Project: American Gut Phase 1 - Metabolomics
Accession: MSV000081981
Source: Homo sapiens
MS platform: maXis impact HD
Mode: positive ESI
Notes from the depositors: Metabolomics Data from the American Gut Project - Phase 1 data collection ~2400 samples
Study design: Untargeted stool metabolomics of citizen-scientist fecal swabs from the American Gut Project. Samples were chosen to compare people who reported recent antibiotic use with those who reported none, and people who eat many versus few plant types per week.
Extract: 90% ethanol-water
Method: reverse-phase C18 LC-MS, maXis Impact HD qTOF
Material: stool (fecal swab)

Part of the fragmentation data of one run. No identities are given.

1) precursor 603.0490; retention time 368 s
vs, above 60% of base peak at m/z 133.0841; 89.0576; 177.1110.
s, 25-60% at m/z 221.1378; 121.0631.
m, 5-25% at m/z 155.0983; 85.0994; 124.0790; 199.1238; 165.0897; 291.2320; 247.2032; 87.0419; 117.0889; 102.0658; 243.1505; 146.0930; 131.0686; 210.1156; 188.1017; 80.0532; 190.1181.

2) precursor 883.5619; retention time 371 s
vs, above 60% of base peak at m/z 883.5622.
m, 5-25% at m/z 227.1997; 879.6093; 882.0355; 881.5285.
w, below 5% at m/z 880.6174; 228.2021; 880.0567; 133.0837; 177.1106; 881.4132; 89.0580; 881.6093; 683.3842; 229.2065; 862.5868.

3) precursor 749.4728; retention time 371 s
vs, above 60% of base peak at m/z 227.1994; 746.9733; 747.4754.
s, 25-60% at m/z 133.0838; 746.5289; 89.0580; 177.1102.
m, 5-25% at m/z 221.1366; 291.2319; 228.2034; 247.2048; 121.0634; 738.4586; 85.0988; 102.0656; 265.1667; 87.0420; 335.2565; 243.1490; 165.0894; 451.2288; 551.3054.

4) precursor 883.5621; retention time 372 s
vs, above 60% of base peak at m/z 883.5635.
m, 5-25% at m/z 227.1986; 879.6140.
w, below 5% at m/z 228.2011; 882.0359; 881.5288; 880.6158; 133.0852; 89.0583; 683.3860; 177.1115; 881.4127; 178.1134; 880.0621; 862.5663; 87.0415.

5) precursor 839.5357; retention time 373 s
vs, above 60% of base peak at m/z 839.5363.
m, 5-25% at m/z 227.1995.
w, below 5% at m/z 837.5029; 228.2022; 835.5804; 836.5865; 89.0569; 838.0095; 133.0841; 837.5999; 177.1134; 639.3569; 221.1377; 229.2013; 353.2170.

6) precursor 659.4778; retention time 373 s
vs, above 60% of base peak at m/z 227.1994.
m, 5-25% at m/z 659.4777; 228.2027; 641.4480; 133.0844; 89.0582; 177.1110.
w, below 5% at m/z 642.4509; 463.2512.

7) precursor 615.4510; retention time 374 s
vs, above 60% of base peak at m/z 227.1995.
m, 5-25% at m/z 228.2028; 615.4513; 597.4206; 133.0841; 89.0580.
w, below 5% at m/z 598.4235; 177.1097.

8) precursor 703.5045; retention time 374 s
vs, above 60% of base peak at m/z 227.1995.
m, 5-25% at m/z 703.5042; 228.2032; 133.0841; 89.0580; 685.4745.
w, below 5% at m/z 686.4758; 177.1103; 507.2748; 221.1360.

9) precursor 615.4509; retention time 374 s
vs, above 60% of base peak at m/z 227.1996.
m, 5-25% at m/z 615.4514; 597.4208; 228.2026; 133.0843; 89.0579; 598.4252.
w, below 5% at m/z 177.1106.

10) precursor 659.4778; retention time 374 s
vs, above 60% of base peak at m/z 227.1995.
m, 5-25% at m/z 228.2031; 659.4790; 641.4473; 133.0842; 89.0582.
w, below 5% at m/z 642.4523; 177.1104; 463.2488.

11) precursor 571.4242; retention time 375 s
vs, above 60% of base peak at m/z 227.1995.
m, 5-25% at m/z 228.2024; 553.3954; 571.4248; 133.0844.
w, below 5% at m/z 554.3985; 89.0580; 177.1100.

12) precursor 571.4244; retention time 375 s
vs, above 60% of base peak at m/z 227.1994.
m, 5-25% at m/z 228.2029; 553.3948; 571.4242.
w, below 5% at m/z 89.0577; 133.0844; 554.3983.

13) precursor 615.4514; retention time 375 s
vs, above 60% of base peak at m/z 227.1993.
m, 5-25% at m/z 228.2030; 597.4214; 615.4516; 133.0840.
w, below 5% at m/z 89.0580; 598.4252; 177.1093.

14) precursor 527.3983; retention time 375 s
vs, above 60% of base peak at m/z 227.1994.
m, 5-25% at m/z 228.2027; 509.3685.
w, below 5% at m/z 510.3716; 527.3970; 89.0579; 133.0842.

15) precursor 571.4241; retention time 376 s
vs, above 60% of base peak at m/z 227.1991.
m, 5-25% at m/z 228.2030; 553.3942; 571.4233; 133.0843.
w, below 5% at m/z 89.0581; 554.3962.

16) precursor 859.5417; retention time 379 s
vs, above 60% of base peak at m/z 859.5409.
m, 5-25% at m/z 855.5803.
w, below 5% at m/z 773.4361; 133.0843; 856.5873; 857.5239; 89.0566; 595.3231; 856.7700; 611.3231; 145.0958; 413.2482; 173.1330; 177.1086; 857.5878; 137.0975; 774.4275; 507.2685; 121.0629; 211.1394; 815.4957; 419.2258.

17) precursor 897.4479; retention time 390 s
vs, above 60% of base peak at m/z 897.4474.
s, 25-60% at m/z 895.4688.
m, 5-25% at m/z 837.4366; 777.3982; 657.3629; 597.3373; 537.3156; 717.3878; 133.0984; 535.3417; 718.4010; 838.4368; 197.1345; 836.4474.
w, below 5% at m/z 595.3743; 778.3994; 87.0414; 655.3835; 895.5969; 658.3730; 187.1480; 477.2944.

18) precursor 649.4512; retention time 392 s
vs, above 60% of base peak at m/z 649.4500.
m, 5-25% at m/z 646.3978; 646.8988; 133.0838; 647.3868; 471.2741; 179.1051.
w, below 5% at m/z 646.4408; 227.1927; 531.2997; 646.7567; 299.7420; 591.3126; 267.1844; 631.4379; 322.1900; 646.7205; 389.2584; 647.4382; 306.9238; 111.0543; 87.0419.

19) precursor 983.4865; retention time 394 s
vs, above 60% of base peak at m/z 983.4843.
s, 25-60% at m/z 981.5032.
m, 5-25% at m/z 743.3948; 923.4550; 683.3807; 623.3524; 981.6425; 863.4785; 684.3805; 979.5056; 624.3533; 921.4900; 563.3344; 864.4635; 924.4689; 161.1337; 980.5094.
w, below 5% at m/z 519.3420; 561.3504; 621.3621; 861.4714; 199.1481.

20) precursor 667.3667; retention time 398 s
vs, above 60% of base peak at m/z 667.3706.
m, 5-25% at m/z 665.3937; 607.3478; 605.3707; 133.0851; 325.2749; 487.3073; 608.3511; 548.3270; 427.2736; 124.0762; 367.2607; 307.2626; 485.3235; 664.4265; 664.4608; 131.0861; 664.3781; 369.2323; 547.3279; 168.1090.
w, below 5% at m/z 135.1149.

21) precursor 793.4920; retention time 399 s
vs, above 60% of base peak at m/z 793.4941.
m, 5-25% at m/z 227.2007; 133.0852; 87.0437; 789.5266; 177.1091.
w, below 5% at m/z 221.1390; 321.2327; 747.4937; 124.0798; 212.1359; 666.3705; 149.1296; 737.4195; 748.4985; 107.0839; 730.4044; 163.1457; 187.1095; 145.0929; 161.1400; 243.1533.

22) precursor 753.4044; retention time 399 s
vs, above 60% of base peak at m/z 753.4099.
s, 25-60% at m/z 750.4686; 749.4691; 693.3807; 751.4266.
m, 5-25% at m/z 573.3332; 633.3648; 307.2590; 694.3865; 325.2669; 454.3047; 691.4150; 133.0844; 749.4012; 750.4047; 453.3050; 221.1373; 695.3773; 145.0986; 613.3471; 513.3447; 271.8362.

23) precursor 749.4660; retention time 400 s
vs, above 60% of base peak at m/z 749.4685.
m, 5-25% at m/z 693.3798; 227.1972; 133.0863; 573.3432; 311.2703; 746.5236; 177.1113; 691.3859; 87.0426; 171.1139; 89.0574.
w, below 5% at m/z 93.0664; 228.2040; 430.3064; 221.1398; 513.3159; 634.3512; 147.1135; 633.3553; 233.1915; 631.3730.

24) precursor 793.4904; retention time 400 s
vs, above 60% of base peak at m/z 793.4973.
m, 5-25% at m/z 133.0838; 89.0552; 789.5100; 791.4844; 789.4695; 87.0436; 355.2714; 297.1798; 213.1371; 789.5536; 229.2068; 414.2972; 399.7311.
w, below 5% at m/z 159.1203; 117.0887; 616.3921; 787.5533; 228.2015; 135.0787; 306.2436; 791.5825.

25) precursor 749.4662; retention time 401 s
vs, above 60% of base peak at m/z 749.4691.
m, 5-25% at m/z 513.3164; 693.3866; 133.0845; 694.3801; 227.1989; 177.1124; 573.3406; 221.1389; 89.0609; 574.3362; 87.0427; 175.1470; 265.1638; 171.1131; 689.4475; 309.1958; 633.3680.
w, below 5% at m/z 631.3731; 453.2884; 671.4011; 126.0128.

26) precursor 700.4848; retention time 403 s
vs, above 60% of base peak at m/z 227.1985; 700.4859.
m, 5-25% at m/z 133.0848; 697.3931; 697.4492; 221.1362; 228.2024; 87.0409; 89.0595; 696.7626; 698.3801; 146.0929; 577.3306; 177.0843; 697.9182; 155.0823; 283.1707; 177.1127; 184.0684; 637.3456; 81.0657; 696.9218.

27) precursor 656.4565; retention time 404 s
vs, above 60% of base peak at m/z 227.1990.
s, 25-60% at m/z 656.4644.
m, 5-25% at m/z 87.0420; 89.0563; 228.2026; 653.3966; 124.0781; 653.9014; 133.0834; 177.1086; 653.3429; 169.1005; 537.3493.
w, below 5% at m/z 497.3027; 654.3950; 233.1781; 425.2570; 578.4486; 601.3853; 147.1139; 99.0774; 188.1024.

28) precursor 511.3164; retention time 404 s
vs, above 60% of base peak at m/z 511.3205; 255.2308.
m, 5-25% at m/z 256.2334; 133.0840; 89.0570; 227.2013; 508.8354; 509.3393; 233.1741; 254.1393; 177.1084; 509.3006; 500.8259; 188.0998.
w, below 5% at m/z 117.0888; 331.2659; 166.0884; 448.2777; 327.2042; 97.1011; 133.1023; 507.3200.

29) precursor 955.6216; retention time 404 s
vs, above 60% of base peak at m/z 955.6212.
m, 5-25% at m/z 255.2329; 951.6660; 256.2317; 953.5076; 133.0817.
w, below 5% at m/z 952.6738; 953.4335; 896.4650; 727.4223; 737.4026; 88.0460; 339.2501; 509.2693; 174.1005; 653.3893; 894.5223; 715.4117; 908.6011; 951.5291; 895.4552; 189.0814.

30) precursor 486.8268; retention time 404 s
vs, above 60% of base peak at m/z 255.2309.
m, 5-25% at m/z 256.2313; 133.0845; 485.3087; 89.0576; 210.1147; 85.1005; 478.3207; 211.2001.
w, below 5% at m/z 200.2238; 135.1163; 95.0879; 233.2238; 232.1297; 333.1915; 485.2655; 257.2314; 81.0701; 97.1014; 374.2152; 115.0792; 137.1316.

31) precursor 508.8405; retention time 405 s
vs, above 60% of base peak at m/z 255.2340.
s, 25-60% at m/z 227.2026.
m, 5-25% at m/z 133.0825; 507.2953; 89.0583; 256.2399; 177.1131; 447.2640; 210.1191; 271.1866; 293.2081; 117.0886; 175.1334; 240.1028; 493.3446; 500.8422; 413.2507; 293.7616; 257.2384; 445.3170; 129.0877; 314.3478.

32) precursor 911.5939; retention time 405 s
vs, above 60% of base peak at m/z 911.5941.
m, 5-25% at m/z 255.2307; 907.6365; 909.4463; 256.2327.
w, below 5% at m/z 908.6446; 283.2646; 177.1083; 257.2348; 909.6426; 133.0840; 907.5605; 729.4405; 683.3889; 89.0590; 910.0456; 795.4316; 890.6205; 909.5714; 187.1454; 790.4005; 849.4472.

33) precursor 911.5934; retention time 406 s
vs, above 60% of base peak at m/z 911.5932.
m, 5-25% at m/z 255.2307; 907.6382; 909.4522.
w, below 5% at m/z 256.2341; 908.6488; 133.0825; 909.6494; 907.5526; 909.5533; 177.1069; 910.0172; 683.3791; 890.6284; 907.4749; 257.2344; 283.2625.

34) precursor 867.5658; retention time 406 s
vs, above 60% of base peak at m/z 867.5676.
m, 5-25% at m/z 255.2320; 256.2360.
w, below 5% at m/z 863.6086; 864.6128; 89.0579; 257.2343; 133.0844; 865.6180; 846.5989; 629.3625; 862.6259.

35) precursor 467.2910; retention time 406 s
vs, above 60% of base peak at m/z 467.2908.
s, 25-60% at m/z 255.2308.
m, 5-25% at m/z 133.0856; 256.2368; 89.0586.
w, below 5% at m/z 177.1122; 221.1384; 146.0936; 465.2542; 345.2363; 211.2080; 188.0993; 121.0976; 227.1940; 455.4539; 464.2863; 233.7485; 199.1241; 111.0785; 173.1351; 255.1910; 456.3041.

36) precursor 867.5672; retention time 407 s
vs, above 60% of base peak at m/z 867.5678.
m, 5-25% at m/z 255.2302; 863.6130.
w, below 5% at m/z 256.2339; 864.6174; 257.2395; 133.0839; 865.6197; 639.3544; 865.5291.

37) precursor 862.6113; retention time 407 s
vs, above 60% of base peak at m/z 255.2304.
s, 25-60% at m/z 862.6099.
m, 5-25% at m/z 256.2344; 133.0831; 89.0574.
w, below 5% at m/z 177.1106; 845.5900.

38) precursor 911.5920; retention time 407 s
vs, above 60% of base peak at m/z 911.5949.
m, 5-25% at m/z 255.2309; 907.6400; 256.2350.
w, below 5% at m/z 908.6414; 909.4477; 177.1120; 89.0593; 133.0808; 909.6472; 909.5984; 907.5031; 257.2435; 890.6065; 908.5608; 909.5477; 908.4958; 683.3939; 849.4186; 910.0298; 117.0891; 247.2077.

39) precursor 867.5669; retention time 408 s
vs, above 60% of base peak at m/z 867.5671.
m, 5-25% at m/z 863.6132; 255.2302.
w, below 5% at m/z 864.6157; 256.2337; 89.0581; 865.6260; 639.3549; 133.0857; 177.1126.

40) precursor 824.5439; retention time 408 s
vs, above 60% of base peak at m/z 824.5447.
w, below 5% at m/z 255.2308; 256.2340; 820.5970; 595.3237.

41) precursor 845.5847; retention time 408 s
vs, above 60% of base peak at m/z 255.2300.
m, 5-25% at m/z 256.2334; 845.5815; 133.0845; 89.0573.
w, below 5% at m/z 841.5215; 843.5274; 177.1105; 779.5297; 343.2784; 842.5508; 87.0402.

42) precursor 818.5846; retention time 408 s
vs, above 60% of base peak at m/z 255.2304; 818.5855.
m, 5-25% at m/z 256.2343; 89.0583; 133.0840; 801.5596.
w, below 5% at m/z 177.1106; 257.2378; 802.5645.

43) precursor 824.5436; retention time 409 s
vs, above 60% of base peak at m/z 824.5439.
w, below 5% at m/z 255.2327; 595.3254; 256.2331; 820.5923.

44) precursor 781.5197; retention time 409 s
vs, above 60% of base peak at m/z 779.5140.
m, 5-25% at m/z 781.5208.

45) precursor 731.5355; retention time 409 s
vs, above 60% of base peak at m/z 255.2305.
m, 5-25% at m/z 256.2345; 731.5358; 133.0839; 713.5029.
w, below 5% at m/z 89.0585; 177.1109; 507.2781.

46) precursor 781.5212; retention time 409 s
vs, above 60% of base peak at m/z 779.5139.
m, 5-25% at m/z 781.5225.

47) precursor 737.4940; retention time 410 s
vs, above 60% of base peak at m/z 735.4872.
m, 5-25% at m/z 737.4930.

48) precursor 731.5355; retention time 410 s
vs, above 60% of base peak at m/z 255.2307.
s, 25-60% at m/z 731.5352.
m, 5-25% at m/z 256.2336; 713.5052; 133.0839; 89.0582.
w, below 5% at m/z 177.1091; 714.5109; 507.2779.

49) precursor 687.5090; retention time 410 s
vs, above 60% of base peak at m/z 255.2308.
m, 5-25% at m/z 687.5101; 256.2345; 669.4767; 133.0838; 89.0579.
w, below 5% at m/z 670.4877; 257.2390; 177.1099.

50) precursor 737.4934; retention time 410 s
vs, above 60% of base peak at m/z 735.4875.
m, 5-25% at m/z 737.4935.

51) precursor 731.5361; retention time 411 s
vs, above 60% of base peak at m/z 255.2309.
s, 25-60% at m/z 377.2653.
m, 5-25% at m/z 256.2335; 731.5350; 713.5064; 89.0580; 133.0846; 378.2694.

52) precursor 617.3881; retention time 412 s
vs, above 60% of base peak at m/z 617.3885.
m, 5-25% at m/z 559.3816; 540.0042.
w, below 5% at m/z 331.9517; 229.9212; 287.9425; 407.1916; 393.9703; 558.0136; 227.9229; 255.2321; 245.9346; 269.9320; 455.9882; 477.9857; 475.9987; 257.2372; 228.9107; 289.9413; 329.9570; 256.2356; 250.9078.

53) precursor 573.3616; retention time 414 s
vs, above 60% of base peak at m/z 573.3616.
w, below 5% at m/z 515.3573; 363.1622; 255.2292; 516.3587; 364.1689; 379.2887; 256.2307; 570.4532; 345.1498; 147.1131; 87.0425; 228.2087; 165.0890; 149.1306; 319.1426; 327.0255; 135.1185; 486.3176; 391.2776; 315.1439; 257.2368.

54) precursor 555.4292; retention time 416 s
vs, above 60% of base peak at m/z 255.2307.
m, 5-25% at m/z 256.2343; 537.4002; 555.4299.
w, below 5% at m/z 538.4025; 133.0833; 89.0586.

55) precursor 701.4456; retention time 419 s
vs, above 60% of base peak at m/z 701.4449.
m, 5-25% at m/z 563.3044; 199.1298; 547.3088; 89.0584; 133.0833.
w, below 5% at m/z 698.4938; 227.2028; 215.1250; 200.1371; 228.2045; 698.4426; 699.3768; 79.0517; 184.0705; 375.1981; 447.2186; 461.2359; 177.1097; 193.1221; 507.3188; 698.3915.

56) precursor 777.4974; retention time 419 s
vs, above 60% of base peak at m/z 777.5000.
m, 5-25% at m/z 171.1351; 774.5492.
w, below 5% at m/z 773.5480; 172.1437; 775.4807; 721.4078; 774.5081; 255.2232; 719.4386; 601.3821; 597.3736; 177.1127; 481.3306; 133.0809; 661.3888; 749.0962; 254.1485; 383.2734; 480.2882; 414.3382; 775.5669.

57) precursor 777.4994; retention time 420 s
vs, above 60% of base peak at m/z 777.4975.
m, 5-25% at m/z 171.1356; 773.5493.
w, below 5% at m/z 774.5536; 172.1397; 661.3901; 541.3519; 775.4743; 133.0826; 774.5096; 173.1434; 601.3690; 633.3867; 775.5554; 481.3224; 775.0029; 227.2009; 161.1288; 175.1474; 634.3845; 243.1541; 309.1972.

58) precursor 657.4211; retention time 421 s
vs, above 60% of base peak at m/z 657.4197.
m, 5-25% at m/z 199.1279; 503.2824; 519.2775; 215.1267; 403.1978.
w, below 5% at m/z 431.2198; 166.0879; 504.2896; 265.1577; 200.1378; 331.1649; 133.0824; 216.1175; 654.3623; 145.0985; 283.1814; 181.1330; 217.1349; 636.0405; 459.2608; 158.0441.

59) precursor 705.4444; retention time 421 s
vs, above 60% of base peak at m/z 705.4421; 547.3143.
s, 25-60% at m/z 563.3039; 564.3080; 702.4489.
m, 5-25% at m/z 703.4399; 177.1120; 447.2174; 548.3059; 89.0594; 564.4963; 272.1216; 587.3483; 243.1198; 475.2538; 137.1333; 647.4053; 155.0657; 210.1147; 549.2991; 633.0424; 701.4346.

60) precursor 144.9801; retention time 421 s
vs, above 60% of base peak at m/z 121.9645.
s, 25-60% at m/z 131.9586.
m, 5-25% at m/z 144.9803.
w, below 5% at m/z 133.9587.

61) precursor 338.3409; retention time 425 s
vs, above 60% of base peak at m/z 338.3430.
m, 5-25% at m/z 321.3177; 149.1282; 321.2824; 111.0793; 145.1025; 184.0775; 164.1489; 303.2464; 121.0995; 113.9271; 250.8689; 83.0838; 99.0676; 135.1060; 177.1640; 322.3356; 114.0881; 162.1324; 268.2957; 85.0970; 147.1148.

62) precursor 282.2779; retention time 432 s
vs, above 60% of base peak at m/z 170.1502; 245.8938; 247.2448; 81.0647; 171.1411; 83.0867; 137.1304; 265.2499.
s, 25-60% at m/z 111.0912; 142.1233; 100.0715; 123.1181; 242.2854; 128.1041; 263.2386; 85.0995; 112.1025; 191.1821; 111.1080; 125.0937; 149.1293; 135.1143.

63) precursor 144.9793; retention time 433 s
vs, above 60% of base peak at m/z 121.9642; 131.9589.
s, 25-60% at m/z 144.9795.
w, below 5% at m/z 132.9635.
